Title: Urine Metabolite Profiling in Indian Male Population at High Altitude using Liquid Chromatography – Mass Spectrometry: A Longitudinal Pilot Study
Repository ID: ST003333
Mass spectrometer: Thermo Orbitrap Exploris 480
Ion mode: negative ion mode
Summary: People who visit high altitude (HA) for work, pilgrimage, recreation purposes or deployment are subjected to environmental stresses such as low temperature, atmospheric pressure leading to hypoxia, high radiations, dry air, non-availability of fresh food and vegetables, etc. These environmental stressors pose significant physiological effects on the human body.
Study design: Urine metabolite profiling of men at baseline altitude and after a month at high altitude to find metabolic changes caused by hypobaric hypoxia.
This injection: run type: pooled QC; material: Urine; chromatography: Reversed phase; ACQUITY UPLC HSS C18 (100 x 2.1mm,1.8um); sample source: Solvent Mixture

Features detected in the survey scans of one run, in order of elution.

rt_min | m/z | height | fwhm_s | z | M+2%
8.63 | 126.031 | 3.8e6 | 5 | - | -
8.63 | 311.167 | 3.4e6 | 51 | - | -
8.65 | 201.801 | 1.3e7 | 9 | - | -
8.65 | 128.035 | 9.5e6 | 7 | - | -
8.65 | 193.815 | 5.5e6 | 22 | - | -
8.65 | 151.061 | 2.5e6 | 5 | - | -
8.66 | 119.035 | 1.2e7 | 11 | - | -
8.66 | 187.097 | 6.4e6 | 45 | - | -
8.66 | 159.066 | 3.3e6 | 5 | - | -
8.68 | 158.846 | 3.0e6 | 23 | - | -
8.73 | 151.061 | 2.9e6 | 9 | - | -
8.75 | 179.054 | 5.7e6 | 27 | - | -
8.76 | 201.801 | 1.3e7 | 7 | - | -
8.76 | 128.035 | 9.1e6 | 12 | - | -
8.76 | 173.081 | 3.6e6 | 10 | - | -
8.78 | 168.989 | 3.6e6 | 9 | - | -
8.78 | 158.846 | 3.0e6 | 11 | - | -
8.78 | 135.030 | 1.8e6 | 10 | - | -
8.84 | 119.035 | 1.0e7 | 13 | - | -
8.84 | 112.985 | 5.1e6 | 4 | - | -
8.86 | 164.835 | 1.3e7 | 6 | - | -
8.86 | 151.061 | 2.4e6 | 5 | - | -
8.88 | 126.031 | 4.0e6 | 14 | - | -
8.89 | 173.081 | 3.4e6 | 11 | - | -
8.92 | 147.029 | 1.7e6 | 145 | - | -
8.94 | 119.035 | 1.0e7 | 6 | - | -
8.97 | 193.815 | 6.3e6 | 5 | - | -
8.97 | 854.588 | 4.0e6 | 59 | - | -
8.99 | 128.035 | 1.0e7 | 12 | - | -
9.00 | 201.801 | 1.5e7 | 17 | - | -
9.04 | 855.592 | 2.0e6 | 57 | - | -
9.05 | 119.035 | 1.0e7 | 7 | - | -
9.05 | 193.815 | 5.6e6 | 4 | - | -
9.07 | 164.835 | 1.3e7 | 12 | - | -
9.07 | 132.867 | 1.9e6 | 58 | - | -
9.09 | 159.066 | 3.2e6 | 10 | - | -
9.09 | 168.030 | 1.8e6 | 119 | - | -
9.10 | 112.985 | 4.7e6 | 17 | - | -
9.10 | 126.031 | 3.7e6 | 10 | - | -
9.10 | 179.840 | 2.2e6 | 83 | - | -
9.12 | 201.801 | 1.5e7 | 5 | - | -
9.12 | 250.144 | 2.7e6 | 5 | - | -
9.17 | 844.560 | 2.9e6 | 60 | - | -
9.18 | 168.989 | 4.4e6 | 8 | - | -
9.20 | 196.811 | 3.3e6 | 68 | - | -
9.21 | 805.577 | 5.6e6 | 56 | - | -
9.21 | 134.061 | 4.0e6 | 29 | - | -
9.21 | 159.066 | 3.3e6 | 5 | - | -
9.21 | 830.589 | 2.5e6 | 57 | - | -
9.23 | 133.050 | 2.2e6 | 60 | - | -
9.25 | 151.061 | 2.6e6 | 11 | - | -
9.26 | 164.835 | 1.1e7 | 11 | - | -
9.26 | 181.837 | 2.1e6 | 92 | - | -
9.26 | 200.805 | 1.9e6 | 57 | - | -
9.30 | 119.035 | 1.1e7 | 8 | - | -
9.31 | 804.573 | 1.1e7 | 57 | - | -
9.36 | 128.035 | 1.0e7 | 49 | 1 | -
9.36 | 168.989 | 5.2e6 | 8 | - | -
9.36 | 126.031 | 3.6e6 | 17 | 1 | -
9.38 | 158.846 | 2.3e6 | 37 | - | -
9.39 | 193.815 | 7.5e6 | 14 | - | -
9.39 | 112.985 | 4.5e6 | 23 | - | -
9.41 | 134.061 | 4.2e6 | 15 | - | -
9.41 | 151.061 | 2.6e6 | 8 | - | -
9.43 | 193.815 | 7.3e6 | 7 | - | -
9.43 | 159.066 | 3.8e6 | 17 | - | -
9.43 | 173.081 | 3.4e6 | 23 | - | -
9.44 | 119.035 | 1.0e7 | 3 | - | -
9.44 | 117.019 | 1.8e6 | 167 | - | -
9.46 | 794.544 | 9.4e6 | 54 | - | -
9.47 | 153.868 | 2.5e6 | 13 | - | -
9.51 | 164.835 | 1.1e7 | 30 | - | -
9.51 | 207.836 | 2.1e6 | 89 | - | -
9.52 | 187.097 | 5.8e6 | 21 | - | -
9.52 | 255.821 | 3.3e6 | 74 | - | -
9.54 | 193.815 | 7.9e6 | 10 | - | -
9.54 | 179.054 | 6.6e6 | 11 | - | -
9.54 | 795.548 | 4.9e6 | 51 | - | -
9.54 | 144.066 | 2.3e6 | 129 | - | -
9.54 | 161.045 | 1.9e6 | 142 | 1 | -
9.56 | 129.019 | 2.0e6 | 24 | - | -
9.57 | 796.541 | 3.0e6 | 49 | - | -
9.57 | 205.839 | 1.9e6 | 101 | - | -
9.59 | 119.035 | 1.1e7 | 26 | 1 | -
9.60 | 168.989 | 7.1e6 | 17 | - | -
9.60 | 134.061 | 4.3e6 | 11 | - | -
9.60 | 257.818 | 3.2e6 | 79 | - | -
9.62 | 414.084 | 3.1e6 | 32 | - | -
9.65 | 404.055 | 1.1e7 | 39 | - | -
9.65 | 134.894 | 6.0e6 | 6 | - | -
9.65 | 187.097 | 5.2e6 | 24 | - | -
9.68 | 168.989 | 7.1e6 | 6 | - | -
9.72 | 406.052 | 1.1e7 | 39 | - | -
9.72 | 408.049 | 3.9e6 | 31 | 1 | -
9.72 | 100.933 | 3.1e6 | 11 | - | -
9.72 | 159.066 | 2.8e6 | 27 | - | -
9.72 | 416.081 | 1.9e6 | 33 | - | -
9.73 | 119.035 | 9.0e6 | 16 | - | -
9.73 | 151.061 | 2.2e6 | 17 | - | -
9.75 | 136.891 | 2.9e6 | 6 | - | -
9.75 | 173.081 | 2.6e6 | 20 | - | -
9.75 | 199.097 | 2.0e6 | 22 | - | -
9.77 | 112.985 | 4.1e6 | 8 | - | -
9.78 | 153.868 | 9.3e6 | 4 | - | -
9.78 | 168.989 | 8.3e6 | 4 | - | -
9.78 | 372.141 | 2.2e6 | 12 | 1 | -
9.81 | 112.985 | 3.8e6 | 7 | - | -
9.81 | 115.920 | 2.8e6 | 16 | - | -
9.81 | 362.113 | 1.9e6 | 13 | - | -
9.85 | 168.989 | 8.8e6 | 6 | - | -
9.85 | 132.867 | 3.5e6 | 8 | - | -
9.85 | 167.836 | 2.7e6 | 9 | - | -
9.86 | 193.815 | 1.1e7 | 18 | - | -
9.86 | 490.109 | 1.1e7 | 5 | 1 | 88
9.86 | 196.811 | 4.3e6 | 45 | - | -
9.86 | 365.245 | 3.3e6 | 4 | - | -
9.86 | 265.147 | 3.1e6 | 7 | 1 | -
9.86 | 164.839 | 2.6e6 | 17 | - | -
9.88 | 429.193 | 7.6e6 | 4 | 1 | -
9.88 | 135.894 | 6.1e6 | 6 | 1 | -
9.88 | 325.183 | 4.5e6 | 34 | 1 | -
9.88 | 167.836 | 3.9e6 | 4 | - | -
9.88 | 169.833 | 3.2e6 | 6 | - | -
9.88 | 494.103 | 3.0e6 | 5 | 1 | -
9.88 | 132.900 | 2.8e6 | 6 | - | -
9.88 | 454.133 | 2.6e6 | 5 | 1 | 50
9.88 | 172.991 | 1.8e6 | 6 | - | -
9.88 | 466.133 | 1.8e6 | 5 | - | -
9.90 | 136.891 | 1.4e7 | 7 | - | -
9.91 | 100.933 | 7.2e6 | 12 | - | -
9.91 | 212.978 | 4.5e6 | 21 | - | -
9.93 | 134.061 | 2.6e6 | 15 | - | -
9.98 | 153.868 | 1.3e7 | 7 | - | -
9.98 | 112.985 | 4.1e6 | 7 | - | -
9.98 | 172.842 | 2.7e6 | 24 | - | -
9.98 | 362.113 | 2.6e6 | 10 | 1 | 37
9.99 | 116.928 | 3.6e6 | 7 | - | -
9.99 | 372.142 | 2.9e6 | 10 | - | -
9.99 | 408.049 | 2.8e6 | 9 | 1 | 15
9.99 | 201.112 | 2.1e6 | 35 | - | -
9.99 | 414.084 | 2.0e6 | 9 | - | -
10.01 | 155.865 | 9.1e6 | 9 | - | -
10.01 | 404.055 | 8.9e6 | 8 | 1 | 89
10.03 | 115.920 | 4.8e6 | 9 | - | -
10.06 | 168.989 | 1.4e7 | 28 | - | -
10.06 | 136.891 | 7.5e6 | 9 | - | -
10.06 | 119.035 | 6.1e6 | 17 | - | -
10.06 | 212.978 | 5.2e6 | 15 | - | -
10.07 | 416.073 | 4.9e6 | 5 | 1 | 96
10.07 | 112.985 | 4.1e6 | 11 | - | -
10.07 | 355.157 | 3.4e6 | 5 | 1 | -
10.07 | 374.131 | 3.0e6 | 5 | 1 | 38
10.07 | 420.067 | 1.8e6 | 5 | - | -
10.09 | 187.097 | 2.4e6 | 33 | - | -
10.09 | 134.061 | 2.2e6 | 30 | - | -
10.11 | 155.865 | 1.0e7 | 8 | - | -
10.12 | 153.868 | 1.5e7 | 11 | - | -
10.14 | 404.055 | 6.6e6 | 5 | 1 | 101
10.14 | 116.928 | 3.3e6 | 4 | - | -
10.14 | 408.049 | 2.0e6 | 6 | 1 | -
10.14 | 154.868 | 2.0e6 | 21 | - | -
10.15 | 144.923 | 2.4e6 | 13 | - | -
10.17 | 157.862 | 2.0e6 | 23 | - | -
10.19 | 115.920 | 5.2e6 | 11 | - | -
10.22 | 153.868 | 1.3e7 | 6 | - | -
10.22 | 193.815 | 7.6e6 | 17 | - | -
10.22 | 135.894 | 3.7e6 | 10 | - | -
10.22 | 174.839 | 2.6e6 | 22 | - | -
10.25 | 115.921 | 5.3e6 | 6 | - | -
10.25 | 112.985 | 4.3e6 | 6 | - | -
10.25 | 128.035 | 3.6e6 | 10 | - | -
10.27 | 153.868 | 8.4e6 | 5 | - | -
10.28 | 136.891 | 1.5e7 | 8 | - | -
10.30 | 167.836 | 3.5e6 | 5 | - | -
10.30 | 112.985 | 3.0e6 | 5 | - | -
10.30 | 162.842 | 2.8e6 | 15 | - | -
10.30 | 164.839 | 2.4e6 | 11 | - | -
10.30 | 218.996 | 2.0e6 | 6 | - | -
10.30 | 522.134 | 1.8e6 | 5 | 1 | -
10.32 | 193.815 | 8.6e6 | 9 | - | -
10.32 | 187.006 | 7.1e6 | 5 | 1 | 4
10.32 | 457.224 | 7.0e6 | 4 | 1 | -
10.32 | 393.276 | 6.6e6 | 4 | 1 | 39
10.32 | 518.141 | 6.4e6 | 5 | 1 | 105
10.32 | 198.808 | 4.7e6 | 27 | 1 | -
10.32 | 204.980 | 4.5e6 | 8 | 1 | 4
10.32 | 132.900 | 3.2e6 | 5 | - | -
10.32 | 132.867 | 3.2e6 | 14 | - | -
10.32 | 203.001 | 2.6e6 | 5 | - | -
10.32 | 212.001 | 2.6e6 | 33 | 1 | -
10.32 | 172.991 | 2.3e6 | 6 | - | -
10.32 | 188.986 | 2.2e6 | 6 | - | -
10.32 | 363.277 | 2.2e6 | 4 | - | -
10.32 | 137.891 | 1.8e6 | 11 | - | -
10.35 | 212.978 | 4.3e6 | 8 | - | -
10.37 | 115.920 | 5.4e6 | 5 | - | -
10.37 | 116.928 | 2.8e6 | 30 | - | -
10.38 | 153.868 | 1.3e7 | 5 | - | -
10.38 | 100.933 | 1.3e7 | 14 | - | -
10.38 | 135.894 | 2.4e6 | 11 | - | -
